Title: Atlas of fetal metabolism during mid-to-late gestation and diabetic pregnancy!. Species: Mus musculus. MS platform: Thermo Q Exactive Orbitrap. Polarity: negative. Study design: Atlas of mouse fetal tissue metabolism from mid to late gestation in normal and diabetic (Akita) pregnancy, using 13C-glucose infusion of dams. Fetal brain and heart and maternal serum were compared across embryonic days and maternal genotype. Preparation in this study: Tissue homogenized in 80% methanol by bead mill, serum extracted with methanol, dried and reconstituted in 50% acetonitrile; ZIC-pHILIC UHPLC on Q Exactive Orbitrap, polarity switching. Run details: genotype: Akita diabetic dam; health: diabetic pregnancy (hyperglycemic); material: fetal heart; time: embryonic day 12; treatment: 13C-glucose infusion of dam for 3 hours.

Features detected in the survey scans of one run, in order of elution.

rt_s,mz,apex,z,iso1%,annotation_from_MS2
487,166.028,4.1e5,-,-,
487,160.060,3.7e5,-,-,
487,174.087,2.1e5,-,-,
487,315.095,2.1e5,1,33,
490,147.028,3.8e6,-,-,
490,287.049,2.1e5,-,-,
494,131.033,5.0e5,1,5,
494,134.045,3.2e5,1,6,
497,181.013,3.1e5,1,11,
500,191.018,5.9e6,1,7,
500,129.018,2.5e6,1,5,
500,171.005,2.3e6,1,7,
500,166.013,8.2e5,1,7,
500,487.098,7.0e5,1,17,Citicoline; C14H26N4O11P2 [M-H]-
500,87.007,3.4e5,-,-,
500,111.007,2.5e5,1,6,
500,174.015,2.5e5,-,-,
503,209.029,2.5e6,1,6,
503,166.053,1.3e6,-,-,
503,80.973,4.1e5,-,-,
503,363.032,4.1e5,1,15,
503,381.042,3.4e5,1,15,
503,429.056,2.5e5,1,14,
506,401.055,8.4e5,1,13,
506,419.066,5.9e5,1,15,
506,383.045,4.2e5,1,18,
510,323.027,1.1e6,1,12,
513,606.071,4.4e6,1,27,
513,210.027,1.4e6,1,3,
513,302.532,6.9e5,2,24,
513,298.022,6.7e5,1,9,
513,316.033,5.8e5,1,8,
513,361.016,3.0e5,1,18,
513,612.091,2.9e5,1,22,
513,628.054,2.4e5,1,24,
513,379.027,2.3e5,-,-,
516,117.018,7.7e6,-,-,
516,118.021,1.4e6,1,5,
516,119.024,5.9e5,-,-,
516,168.989,3.6e5,1,9,
516,148.032,2.6e5,-,-,
516,73.028,2.1e5,-,-,
519,243.026,2.7e5,1,6,
523,136.990,2.8e5,-,-,
526,182.008,2.6e5,1,9,
529,140.010,8.0e6,1,2,
529,145.013,1.6e6,1,17,
529,281.030,1.1e6,1,4,
529,303.012,4.7e5,1,5,
529,78.957,4.6e5,-,-,
532,161.992,2.9e5,-,-,
532,347.038,2.6e5,1,13,
536,333.058,7.2e5,1,10,
536,84.008,2.3e5,-,-,
536,229.011,2.3e5,1,12,
539,103.002,9.2e5,1,3,
542,154.061,6.4e5,1,7,
542,203.066,3.2e5,1,12,
546,179.055,2.8e6,1,7,
549,133.013,1.1e7,-,-,
549,134.016,2.5e6,1,4,
549,135.019,1.2e6,-,-,
549,445.051,9.7e5,1,13,
552,115.002,1.1e6,1,16,
552,259.021,9.7e5,1,17,
552,189.050,7.4e5,1,10,
556,165.018,8.1e6,1,9,
559,289.032,5.8e5,1,27,
566,135.028,4.9e6,1,4,
566,207.013,2.9e6,1,6,
569,152.985,4.4e6,1,3,
569,565.045,9.1e5,1,35,
569,181.013,5.3e5,1,8,
572,195.991,7.6e5,1,4,
576,362.049,3.1e5,1,15,
579,175.035,2.3e5,-,-,
583,259.021,2.3e6,1,17,
583,265.042,3.6e5,-,-,
583,262.031,2.5e5,1,24,
583,198.987,2.2e5,1,7,
597,166.053,1.2e6,-,-,
597,303.082,3.6e5,1,12,
607,88.986,9.6e5,-,-,
607,200.985,6.9e5,1,6,
611,633.124,4.7e5,1,25,
611,289.067,4.5e5,1,11,
611,209.029,2.5e5,1,6,
614,611.142,2.9e6,1,26,
614,305.068,5.9e5,2,23,
617,88.986,8.5e6,1,2,
617,200.964,8.3e5,1,4,
617,110.968,4.5e5,-,-,
627,96.958,4.3e6,-,-,
627,138.969,9.2e5,1,2,
631,194.926,4.3e6,-,-,
631,216.908,6.7e5,-,-,
631,118.940,5.2e5,-,-,
631,196.922,3.8e5,-,-,
631,98.954,2.7e5,-,-,
644,173.008,9.6e5,-,-,
644,96.968,5.4e5,-,-,
644,129.018,3.5e5,-,-,
644,174.011,2.2e5,-,-,
648,189.039,2.9e5,1,7,
655,166.053,1.4e6,-,-,
658,175.023,5.0e5,1,7,
679,117.018,3.5e5,1,5,
686,240.870,4.9e5,-,-,
686,238.869,3.4e5,-,-,
686,237.870,3.1e5,-,-,
686,234.871,2.9e5,-,-,
696,579.024,2.6e5,1,33,
717,194.904,1.3e6,-,-,
717,117.927,2.9e5,1,7,
720,116.927,2.8e6,-,-,
720,166.053,1.4e6,-,-,
744,209.008,1.4e6,1,8,
744,121.028,8.0e5,-,-,
747,145.097,2.1e6,1,6,
747,169.097,2.9e5,1,8,
781,173.103,2.7e6,1,7,
781,195.085,4.4e5,1,7,
815,187.119,2.9e5,1,7,
835,238.891,1.0e6,-,-,
835,260.873,2.5e5,-,-,
860,318.857,6.9e5,-,-,
873,94.991,2.2e5,-,-,
880,166.053,1.4e6,-,-,
897,94.991,2.5e5,-,-,
932,166.053,1.4e6,-,-,
1027,94.991,4.3e5,-,-,
1068,100.984,1.2e6,-,-,
1092,685.771,2.7e5,1,14,
1095,824.722,6.8e5,-,-,
1095,559.812,3.4e5,-,-,
1098,665.776,4.0e5,1,12,
1098,930.686,3.6e5,1,12,
1098,100.973,2.3e5,-,-,
1098,122.950,2.2e5,-,-,
1098,738.753,2.1e5,-,-,
1098,771.740,2.1e5,-,-,
1102,100.984,2.3e7,1,1,
1102,400.866,3.9e6,1,5,
1102,144.974,3.8e6,1,2,
1102,171.959,2.0e6,1,2,
1102,347.884,1.1e6,1,7,
1102,612.794,8.5e5,1,9,
1102,80.010,7.4e5,-,-,
1102,145.982,7.2e5,-,-,
1102,506.830,6.8e5,1,7,
1102,96.987,5.4e5,-,-,
1102,277.923,5.4e5,1,5,
1102,718.758,5.2e5,1,9,
1102,237.931,3.7e5,-,-,
1102,579.807,3.0e5,-,-,
1102,546.822,2.9e5,-,-,
1102,484.848,2.5e5,-,-,
1102,632.789,2.1e5,-,-,
1105,122.966,2.5e7,1,1,
1105,188.938,2.0e7,1,2,
1105,228.931,1.5e7,1,2,
1105,166.956,1.1e7,1,2,
1105,184.966,8.2e6,1,2,
1105,162.959,7.8e6,1,1,
1105,140.976,6.8e6,1,1,
1105,294.902,6.2e6,1,3,
1105,206.949,5.9e6,1,3,
1105,334.895,4.3e6,1,4,
1105,312.913,1.9e6,1,5,
1105,272.921,1.5e6,1,5,
1105,367.880,1.0e6,1,6,
1105,440.858,1.0e6,1,5,
1105,268.923,4.0e5,-,-,
1105,100.000,3.5e5,-,-,
1105,378.884,2.9e5,-,-,
1105,187.954,2.2e5,-,-,
1105,100.974,2.1e5,-,-,
1108,100.995,2.4e5,-,-,
1118,408.853,3.1e5,-,-,
1118,355.871,2.4e5,-,-,
1122,244.905,1.2e6,1,2,
1122,310.876,6.9e5,1,3,
1122,416.840,5.7e5,-,-,
1122,350.869,4.2e5,-,-,
1125,100.984,1.1e7,-,-,
1125,432.814,3.8e5,-,-,
1125,366.842,3.0e5,-,-,
1129,204.912,3.3e6,1,2,
1129,72.968,3.3e6,-,-,
1129,326.850,4.8e5,1,4,
1129,448.788,2.6e5,-,-,
1132,138.940,5.3e6,1,1,
1132,382.816,2.2e5,-,-,
1136,220.886,3.8e6,1,2,
1136,182.930,3.2e6,1,2,
1136,200.940,1.3e6,1,3,
1136,260.879,1.1e6,1,2,
1136,156.950,8.1e5,-,-,
1136,342.824,4.7e5,1,3,
1136,304.868,3.2e5,-,-,
1136,282.886,2.7e5,-,-,
1139,116.958,1.6e7,1,1,
1139,160.948,5.9e6,1,2,
1139,72.968,3.9e6,-,-,
1139,198.904,3.3e6,1,2,
1139,154.914,2.1e6,1,1,
1139,236.860,1.9e6,1,2,
1139,139.974,1.6e6,-,-,
1139,95.984,1.4e6,1,1,
1139,276.852,7.4e5,-,-,
1139,216.914,5.7e5,-,-,
1139,320.842,5.5e5,-,-,
1139,260.905,3.8e5,-,-,
1139,358.798,3.1e5,-,-,
1139,336.816,3.1e5,-,-,
1139,74.966,3.0e5,-,-,
1143,72.968,3.8e6,-,-,
1143,298.860,3.0e5,-,-,
1229,94.991,5.3e5,-,-,
1271,94.991,5.5e5,-,-,
1323,94.991,5.5e5,-,-,
1340,94.991,5.5e5,-,-,
1354,90.970,2.3e5,-,-,
1357,156.942,2.2e5,-,-,
1371,283.263,1.3e6,1,20,
1371,116.927,3.2e5,-,-,
1374,311.167,2.2e5,1,19,
1430,135.943,9.2e5,1,4,
1437,121.028,5.8e5,-,-,
1452,121.028,6.0e5,-,-,
1487,101.059,3.5e5,-,-,
1495,121.028,5.8e5,-,-,
1527,101.059,3.5e5,-,-,
1565,101.059,3.4e5,-,-,
1579,121.028,5.3e5,-,-,
1649,121.028,5.0e5,-,-,
